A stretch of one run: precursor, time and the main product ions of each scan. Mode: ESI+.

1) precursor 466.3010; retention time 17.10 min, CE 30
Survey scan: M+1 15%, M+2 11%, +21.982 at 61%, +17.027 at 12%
       M/Z  rel. int.
=====================
   88.1120        100
  210.8640         55
  226.2250         48
  369.9489         49
  373.0435         49

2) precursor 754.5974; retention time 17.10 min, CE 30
       M/Z  rel. int.
=====================
   88.1122         35
   98.9410         22
  120.9662         56
  127.1253         22
  164.0087         74
  184.0736         33
  591.5746        100
  613.5446         29
  711.5321         95

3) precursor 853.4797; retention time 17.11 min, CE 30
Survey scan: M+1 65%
       M/Z  rel. int.
=====================
   90.9391          7
  119.0854        100
  126.8510          6
  184.0742         15
  279.3498          7
  319.1060          9
  375.1739         17
  431.7130          7
  442.4447          7
  777.6221          6
  797.4203         11

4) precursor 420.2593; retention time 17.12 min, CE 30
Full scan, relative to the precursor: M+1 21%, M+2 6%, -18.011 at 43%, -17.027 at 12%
       M/Z  rel. int.
=====================
   51.1551         51
   59.0604        100
   66.8566         48
   94.0036         53
  102.1265         78
  143.2738         54
  402.5692         67

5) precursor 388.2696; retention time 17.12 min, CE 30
       M/Z  rel. int.
=====================
   59.0605         12
   74.0963         12
   88.1119        100
  102.1274         11

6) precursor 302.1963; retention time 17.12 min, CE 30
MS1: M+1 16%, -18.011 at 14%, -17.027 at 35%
       M/Z  rel. int.
=====================
   58.4801         86
   69.2675         86
   73.6463         98
  140.1373         90
  167.1296        100

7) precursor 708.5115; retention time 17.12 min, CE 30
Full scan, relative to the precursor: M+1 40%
       M/Z  rel. int.
=====================
  133.8540         12
  387.0619         13
  439.2054         16
  454.3223         11
  457.0906         12
  495.1856         19
  495.2651        100
  551.3303         88
  607.3922         69
  663.4507         15

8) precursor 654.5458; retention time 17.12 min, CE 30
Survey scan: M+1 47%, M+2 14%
       M/Z  rel. int.
=====================
   88.1123        100
   97.1232         53
   97.9579         60
  340.3240         61

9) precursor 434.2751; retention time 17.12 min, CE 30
       M/Z  rel. int.
=====================
   59.1821         18
   59.7697         18
   73.4503         18
   74.0963         33
   88.1121        100
  112.2840         17
  149.3103         19
  210.5335         21

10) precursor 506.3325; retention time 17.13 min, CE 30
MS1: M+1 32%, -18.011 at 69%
       M/Z  rel. int.
=====================
   59.0604         19
   70.3586         17
   79.9463         14
   88.1119        100
  109.3236         16
  168.6191         14

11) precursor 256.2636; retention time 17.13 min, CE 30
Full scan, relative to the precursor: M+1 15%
       M/Z  rel. int.
=====================
   57.4359         14
   58.0983         12
   84.7935         15
  194.0103         22
  215.8643         13
  256.2638        100

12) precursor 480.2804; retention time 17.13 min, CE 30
       M/Z  rel. int.
=====================
   53.4802         19
   63.5670         21
   64.3753         20
   82.3816         21
   84.7416         18
   88.1119        100
  177.6190         18
  262.9515         20

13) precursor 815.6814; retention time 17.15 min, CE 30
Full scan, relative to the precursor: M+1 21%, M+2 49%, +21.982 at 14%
       M/Z  rel. int.
=====================
  184.0522          5
  184.0732        100
  238.2527         18
  239.2562          8
  250.2528         90
  251.2559         40
  268.2625          9
  269.2676          5
  604.6056          4
  605.6087          7
  616.6030          6
  617.6067         26
  619.6221          7
  635.6136         10

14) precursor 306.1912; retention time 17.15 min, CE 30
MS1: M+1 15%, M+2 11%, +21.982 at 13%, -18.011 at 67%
       M/Z  rel. int.
=====================
  113.0602        100
  175.9634         76
  183.1353         75

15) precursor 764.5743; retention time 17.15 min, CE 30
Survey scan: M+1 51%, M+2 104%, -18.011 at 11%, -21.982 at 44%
       M/Z  rel. int.
=====================
  102.1275        100
  184.0733          6
  368.2734          3
  621.2576          4

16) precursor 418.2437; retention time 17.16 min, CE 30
       M/Z  rel. int.
=====================
   59.0602         27
   88.1118        100
  253.8167         18
  397.8843         16

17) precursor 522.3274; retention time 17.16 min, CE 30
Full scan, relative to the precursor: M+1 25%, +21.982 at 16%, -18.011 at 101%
       M/Z  rel. int.
=====================
   88.1122        100
   99.0442         33
  101.0300         26
  102.1276         32
  398.9602         31

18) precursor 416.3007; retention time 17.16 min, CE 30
       M/Z  rel. int.
=====================
   59.0605         40
   71.8032         20
   78.7122         24
   88.1119        100
  102.1280         30
  116.6763         22
  210.2734         19

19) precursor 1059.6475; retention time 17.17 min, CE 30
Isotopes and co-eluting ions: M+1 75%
       M/Z  rel. int.
=====================
  119.0852        100
  120.7150          9
  174.3908         10
  176.3097         10
  263.1289         28
  551.3242         11

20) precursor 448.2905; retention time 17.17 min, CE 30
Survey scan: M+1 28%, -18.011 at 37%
       M/Z  rel. int.
=====================
   59.0601         20
   88.1118        100
  156.1588         11
  193.7817         10

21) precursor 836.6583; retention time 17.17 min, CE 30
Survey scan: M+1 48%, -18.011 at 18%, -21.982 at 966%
       M/Z  rel. int.
=====================
   92.9628          5
   93.0744          2
  184.0736          5
  321.2917          2
  695.6061          2
  836.6576        100

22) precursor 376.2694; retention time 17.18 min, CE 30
       M/Z  rel. int.
=====================
   59.0603         73
   74.0966         47
   88.1118        100
   99.0441         59
  160.8014         43
  198.9044         56

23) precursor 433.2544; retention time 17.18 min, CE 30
       M/Z  rel. int.
=====================
   59.0604        100
   88.1119         32
  311.1819         28
  330.7685         25
  402.7982         26

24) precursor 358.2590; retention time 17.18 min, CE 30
       M/Z  rel. int.
=====================
   53.9000         31
   59.0603         40
   88.1120        100
  327.0081         32

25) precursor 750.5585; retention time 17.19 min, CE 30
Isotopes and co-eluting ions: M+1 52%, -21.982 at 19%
       M/Z  rel. int.
=====================
   88.1120        100
  208.2027          3

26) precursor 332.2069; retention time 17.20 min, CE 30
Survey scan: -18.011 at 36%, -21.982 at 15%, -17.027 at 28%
       M/Z  rel. int.
=====================
   51.3038         60
   54.1834         56
   57.6771         62
   60.1052         77
   60.1977         59
   80.5241         49
   88.1123        100
  116.5738         55
  165.6545         53
  169.0867         74
  177.6762         55
  178.7312         58
  228.9984         53
  235.4810         56

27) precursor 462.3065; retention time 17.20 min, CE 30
       M/Z  rel. int.
=====================
   62.2978         33
   65.7857         31
   73.7276         37
   88.1123        100
   99.2533         36
  174.1833         32

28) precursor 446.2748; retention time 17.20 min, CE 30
       M/Z  rel. int.
=====================
   59.0605         28
   88.1121        100
   97.0645         26
  102.1279         39
  137.1819         30
  172.8434         32
  187.9116         26
  278.9866         30

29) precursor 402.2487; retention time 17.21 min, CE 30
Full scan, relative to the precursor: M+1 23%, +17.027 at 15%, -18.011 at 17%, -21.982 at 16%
       M/Z  rel. int.
=====================
   58.9343         26
   61.9311         28
   88.1120        100
  102.1272         61
  183.9804         31
  258.3156         35
  345.4152         32

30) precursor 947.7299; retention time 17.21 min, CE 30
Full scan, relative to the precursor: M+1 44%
       M/Z  rel. int.
=====================
  192.0663        100
  535.0837         26
  555.6078         32
  566.6366         31
  723.2642         28
  899.9268         29

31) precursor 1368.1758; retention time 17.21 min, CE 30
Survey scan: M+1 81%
       M/Z  rel. int.
=====================
  149.1316          6
  159.0322          6
  339.2894        100
  353.3041         28
  406.3064         23
  448.2325          6
  530.9038          6
 1082.4980          6

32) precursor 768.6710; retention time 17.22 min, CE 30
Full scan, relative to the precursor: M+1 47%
       M/Z  rel. int.
=====================
  113.0595        100
  164.0087         79
  298.1185         42
  725.5362         69

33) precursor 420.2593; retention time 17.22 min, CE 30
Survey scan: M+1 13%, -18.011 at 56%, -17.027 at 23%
       M/Z  rel. int.
=====================
   59.0604        100
   64.8993         75
   88.1118         90
  105.9051         83
  165.0516         75
  219.8276         84
  395.3453         91

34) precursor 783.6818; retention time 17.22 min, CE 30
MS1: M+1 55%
       M/Z  rel. int.
=====================
  184.0739        100
  291.7906         68
  339.1658         67
  363.2866         70
  741.0809         70

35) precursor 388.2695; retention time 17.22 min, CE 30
       M/Z  rel. int.
=====================
   52.6989         22
   59.0606         21
   79.1177         20
   80.8137         22
   82.4220         20
   88.1120        100

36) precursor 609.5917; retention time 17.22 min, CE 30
       M/Z  rel. int.
=====================
   81.0697          3
   83.0853          4
  238.2536         16
  239.2564         25
  240.2582         14
  250.2529         62
  251.2561        100
  252.2597         53
  253.2632         10
  268.2643          8
  269.2670         14
  270.2698          8
  579.5847          5
  591.5757         12

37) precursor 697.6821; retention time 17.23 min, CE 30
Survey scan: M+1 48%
       M/Z  rel. int.
=====================
   74.0963        100
   79.0738         11
   88.1120         13
  120.5595         11
  175.2718         12
  256.6513         12

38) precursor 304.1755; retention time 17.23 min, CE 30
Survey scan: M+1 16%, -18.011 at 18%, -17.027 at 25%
       M/Z  rel. int.
=====================
   53.1788         75
   53.6959         78
   67.1449         81
   71.6457         80
   80.2017         73
   92.6729         85
  160.4624         89
  243.4992        100

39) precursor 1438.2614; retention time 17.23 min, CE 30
       M/Z  rel. int.
=====================
  182.0005         79
  184.0732        100
  196.0251         74
  250.2538         88
  504.7028         70
  534.3843         71
  615.4514         72
  690.2512         80

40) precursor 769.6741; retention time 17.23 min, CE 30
       M/Z  rel. int.
=====================
  113.0597        100
  116.6346         54
  709.5740         72

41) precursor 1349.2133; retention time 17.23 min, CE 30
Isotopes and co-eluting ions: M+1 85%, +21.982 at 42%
       M/Z  rel. int.
=====================
  238.2533         18
  250.2525        100
  356.3558         13
  588.5739         33
  606.5808         26
  828.3403         11

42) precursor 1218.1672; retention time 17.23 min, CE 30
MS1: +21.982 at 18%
       M/Z  rel. int.
=====================
  250.2543        100
  352.8342         64

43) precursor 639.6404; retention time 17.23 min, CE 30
       M/Z  rel. int.
=====================
   88.1124         68
  340.2929        100
  512.1379         63

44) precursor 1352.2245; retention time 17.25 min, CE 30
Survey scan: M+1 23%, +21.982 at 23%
       M/Z  rel. int.
=====================
  159.6800        100
  219.8480         76
  288.0903         97
  360.6148         82

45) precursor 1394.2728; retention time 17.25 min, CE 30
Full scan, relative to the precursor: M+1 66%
       M/Z  rel. int.
=====================
  288.9306        100
  296.1529         93
  426.5014         86
  685.5225         80

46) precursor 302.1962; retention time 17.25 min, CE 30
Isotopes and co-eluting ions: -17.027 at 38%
       M/Z  rel. int.
=====================
   70.4183        100
   95.1814         89
  177.9264         86

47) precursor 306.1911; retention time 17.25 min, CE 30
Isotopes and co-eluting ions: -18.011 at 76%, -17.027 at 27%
       M/Z  rel. int.
=====================
  109.7717         90
  112.4744         85
  121.2362        100
  243.6663         90
  303.9513         90

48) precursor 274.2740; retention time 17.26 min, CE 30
       M/Z  rel. int.
=====================
   65.1586         12
   72.1274         14
   98.6924         16
  111.5540         15
  196.2573         13
  200.1497         16
  238.3270         15
  239.1285         25
  274.2736        100

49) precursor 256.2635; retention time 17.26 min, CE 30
       M/Z  rel. int.
=====================
   75.9420         13
  136.8832         13
  144.8261         13
  256.2628        100

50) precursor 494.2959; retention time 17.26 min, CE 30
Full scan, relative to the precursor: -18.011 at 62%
       M/Z  rel. int.
=====================
   59.0605         72
   66.0129         70
   94.0771         77
  102.1278        100
  109.1018         87
  216.1968         65

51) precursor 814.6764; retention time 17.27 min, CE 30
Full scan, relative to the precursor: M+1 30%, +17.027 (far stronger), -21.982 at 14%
       M/Z  rel. int.
=====================
   87.0958          6
   88.1120         31
  156.9169          8
  184.0732        100
  238.2543          9
  250.2525         51
  335.2384          8
  616.6008         14
  732.7524          7

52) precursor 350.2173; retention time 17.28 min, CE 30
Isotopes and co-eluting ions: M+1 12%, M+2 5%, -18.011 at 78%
       M/Z  rel. int.
=====================
   50.8783         96
   59.8842         86
   67.3962         91
  102.0248        100
  107.4700         88
  192.7630         89
  203.8460         93
  275.6880         89

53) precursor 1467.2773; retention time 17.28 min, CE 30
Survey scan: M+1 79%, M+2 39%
       M/Z  rel. int.
=====================
  173.2348         83
  184.0731         82
  896.6852         93
 1454.3149        100

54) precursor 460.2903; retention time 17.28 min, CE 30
       M/Z  rel. int.
=====================
   59.0604         49
   88.1119         65
  102.1274         50
  119.0857         89
  159.0660        100
  383.3145         85
  406.4027         30

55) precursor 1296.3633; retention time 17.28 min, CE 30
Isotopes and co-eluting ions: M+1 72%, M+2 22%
       M/Z  rel. int.
=====================
  622.5317         95
 1148.1526        100

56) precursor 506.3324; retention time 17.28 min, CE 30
       M/Z  rel. int.
=====================
   88.1120        100
   89.0339         19
  102.1275         22
  453.9734         19

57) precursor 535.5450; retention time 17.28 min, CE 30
       M/Z  rel. int.
=====================
   59.0602        100
  103.8717         56
  348.3046         57
  494.0500         71

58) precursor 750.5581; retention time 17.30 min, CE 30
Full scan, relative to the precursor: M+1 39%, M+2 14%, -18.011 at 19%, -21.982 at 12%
       M/Z  rel. int.
=====================
   82.5784          3
   88.1119        100
  133.7438          3
  140.7698          3
  146.5208          3
  184.0728          4

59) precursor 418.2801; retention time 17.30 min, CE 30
       M/Z  rel. int.
=====================
   59.0603         62
   74.0962         37
   88.1120        100
   89.9613         29
  304.7609         31

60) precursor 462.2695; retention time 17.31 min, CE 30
       M/Z  rel. int.
=====================
   66.2759         22
   68.3918         22
   70.3583         21
   88.1119        100
  102.1275         58
  170.5627         22
  282.6119         20

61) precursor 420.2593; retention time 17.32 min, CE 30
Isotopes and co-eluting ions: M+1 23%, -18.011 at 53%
       M/Z  rel. int.
=====================
   56.3052         71
   59.0604        100
   61.3416         71
   65.6221         70
   71.0341         75
   82.8494         73
   88.1116         93
   93.2030         76
  111.4922         77
  129.6170         69
  151.2516         74
  177.2819         76

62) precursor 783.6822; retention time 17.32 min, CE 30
       M/Z  rel. int.
=====================
   88.1120        100
  184.0733         41
  306.8458          7
  615.2657          6

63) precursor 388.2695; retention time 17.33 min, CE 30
       M/Z  rel. int.
=====================
   71.3498         17
   72.2651         17
   85.3840         19
   88.1119        100
  101.5598         16
  104.0917         17
  161.2570         15

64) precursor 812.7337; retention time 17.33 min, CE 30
       M/Z  rel. int.
=====================
   88.1121         97
  118.1228         64
  184.0731        100
  250.2532         71
  266.2477         70
  477.2290         44
  639.2662         44
  671.5977         61

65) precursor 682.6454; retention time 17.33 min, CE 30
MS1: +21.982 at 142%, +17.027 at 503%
       M/Z  rel. int.
=====================
   83.0321         88
  118.8542        100
  259.3332         82
  294.3382         78

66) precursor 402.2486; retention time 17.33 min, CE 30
       M/Z  rel. int.
=====================
   88.1119        100
  102.1277         52
  177.1150         27
  279.1323         28
  367.3492         35

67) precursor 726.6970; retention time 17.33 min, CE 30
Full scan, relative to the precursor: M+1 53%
       M/Z  rel. int.
=====================
   84.2146         88
  112.9496         84
  186.8433        100
  192.7947         77

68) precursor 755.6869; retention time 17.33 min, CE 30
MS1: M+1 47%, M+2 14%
       M/Z  rel. int.
=====================
  101.4426        100
  102.4291         98
  170.5033         92
  200.2548         97

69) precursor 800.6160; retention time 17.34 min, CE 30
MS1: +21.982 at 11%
       M/Z  rel. int.
=====================
   86.0963          3
  184.0732        100
  659.5979         10

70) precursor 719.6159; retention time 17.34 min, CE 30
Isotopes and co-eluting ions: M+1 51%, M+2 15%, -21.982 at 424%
       M/Z  rel. int.
=====================
   79.9576          6
   80.0691          1
  421.6681          1
  529.7728          1
  579.5679          1
  659.4713          1
  659.5936          4
  660.5900          1
  719.6154        100

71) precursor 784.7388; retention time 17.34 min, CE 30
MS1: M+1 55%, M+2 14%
       M/Z  rel. int.
=====================
   88.1119        100
  184.0736          7

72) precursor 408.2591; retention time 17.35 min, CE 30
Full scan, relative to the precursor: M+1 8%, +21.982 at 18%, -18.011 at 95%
       M/Z  rel. int.
=====================
   54.9682         96
   97.9815         88
  109.6824         99
  126.6861        100

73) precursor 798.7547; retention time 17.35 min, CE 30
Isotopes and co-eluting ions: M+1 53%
       M/Z  rel. int.
=====================
  102.1275         26
  238.2531         18
  239.2570         15
  250.2527        100
  251.2561         84
  252.2598         26
  268.2637          9
  606.6091          5
  616.6072          5
  617.6044         10
  618.6091         27
  619.6210          5
  620.6241         11
  636.6199          8

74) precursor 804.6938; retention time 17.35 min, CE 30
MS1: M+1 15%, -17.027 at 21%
       M/Z  rel. int.
=====================
   86.0964          4
  124.9996          2
  184.0732        100
  185.0768         19
  186.0775         17

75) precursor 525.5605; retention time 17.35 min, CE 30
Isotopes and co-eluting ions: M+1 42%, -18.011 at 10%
       M/Z  rel. int.
=====================
   78.9673         25
   89.0596         95
  111.1163         29
  133.0859        100

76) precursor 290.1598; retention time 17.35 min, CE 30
       M/Z  rel. int.
=====================
   69.1235         46
   98.1887         49
  169.0863        100

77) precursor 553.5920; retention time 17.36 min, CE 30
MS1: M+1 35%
       M/Z  rel. int.
=====================
   59.0602        100
   68.0276         65
  108.8882         61
  468.6708         62

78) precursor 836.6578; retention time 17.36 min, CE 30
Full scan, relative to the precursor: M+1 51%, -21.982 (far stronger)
       M/Z  rel. int.
=====================
   92.9627          5
   93.0743          1
  184.0734          2
  470.3110          1
  836.6578        100

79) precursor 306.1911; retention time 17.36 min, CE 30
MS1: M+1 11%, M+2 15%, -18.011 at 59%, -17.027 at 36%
       M/Z  rel. int.
=====================
   86.5464         75
  103.5356        100
  117.0810         84
  117.4915         75
  279.9848         93

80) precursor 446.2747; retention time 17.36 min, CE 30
       M/Z  rel. int.
=====================
   59.0601         36
   77.0442         32
   88.1119        100
  217.9003         35

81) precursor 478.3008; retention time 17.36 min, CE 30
       M/Z  rel. int.
=====================
   88.1119        100
  161.4838          4
  161.9350          4
  273.7909          4

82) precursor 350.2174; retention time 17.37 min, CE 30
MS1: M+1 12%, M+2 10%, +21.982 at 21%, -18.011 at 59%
       M/Z  rel. int.
=====================
   51.5474         71
   73.5714         86
  104.1569        100
  108.9738         85
  124.4733         78
  166.5381         83
  171.7927         97

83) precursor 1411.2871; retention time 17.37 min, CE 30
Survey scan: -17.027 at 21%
       M/Z  rel. int.
=====================
  159.8511         72
  429.8334         80
 1389.8768        100

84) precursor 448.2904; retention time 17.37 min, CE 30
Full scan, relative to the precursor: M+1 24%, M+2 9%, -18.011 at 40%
       M/Z  rel. int.
=====================
   52.7120         14
   59.0603         18
   88.1119        100
   98.4571         13
  101.7076         13
  218.4296         16
  362.8947         17

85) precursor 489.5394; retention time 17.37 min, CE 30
       M/Z  rel. int.
=====================
   57.0698         57
   59.0605         35
   71.0855         75
   83.0856         64
   88.1121         54
   97.1011        100
  111.1167         39

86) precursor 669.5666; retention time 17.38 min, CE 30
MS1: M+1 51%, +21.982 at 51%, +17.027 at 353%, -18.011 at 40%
       M/Z  rel. int.
=====================
   95.0858         31
  111.0443        100
  129.0546         55
  411.8138         34
  542.2570         32

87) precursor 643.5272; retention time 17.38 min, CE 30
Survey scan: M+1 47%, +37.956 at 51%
       M/Z  rel. int.
=====================
   84.0538         25
  133.0865         39
  244.2221         29
  474.2871         25
  531.5312         25
  615.5154         32
  643.5335        100

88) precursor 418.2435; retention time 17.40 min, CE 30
       M/Z  rel. int.
=====================
   60.0809         40
   61.3803         37
   63.3073         34
   76.4797         34
   88.1120        100
   88.3762         33
  126.5358         32

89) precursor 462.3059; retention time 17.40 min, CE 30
       M/Z  rel. int.
=====================
   57.0698         39
   83.0855         50
   88.1124        100
   97.1013         37
  100.9706         30
  102.1276         53
  111.1163         38
  202.1313         28
  349.8847         33

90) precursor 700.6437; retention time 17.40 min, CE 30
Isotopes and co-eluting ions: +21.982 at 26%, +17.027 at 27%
       M/Z  rel. int.
=====================
  226.1419         85
  319.8242         81
  419.2289         80
  450.8448        100
  472.7058         84

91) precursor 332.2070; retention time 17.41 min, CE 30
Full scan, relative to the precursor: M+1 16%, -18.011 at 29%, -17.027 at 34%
       M/Z  rel. int.
=====================
   87.0323        100
  109.0510         93
  169.0856        100
  243.2370         99

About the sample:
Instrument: Thermo Orbitrap ID-X Tribrid
Study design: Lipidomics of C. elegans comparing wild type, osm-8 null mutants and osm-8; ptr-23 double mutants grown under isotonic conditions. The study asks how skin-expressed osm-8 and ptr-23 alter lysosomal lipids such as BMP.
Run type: pooled QC
Method: positive mode lipidomics, C18
Run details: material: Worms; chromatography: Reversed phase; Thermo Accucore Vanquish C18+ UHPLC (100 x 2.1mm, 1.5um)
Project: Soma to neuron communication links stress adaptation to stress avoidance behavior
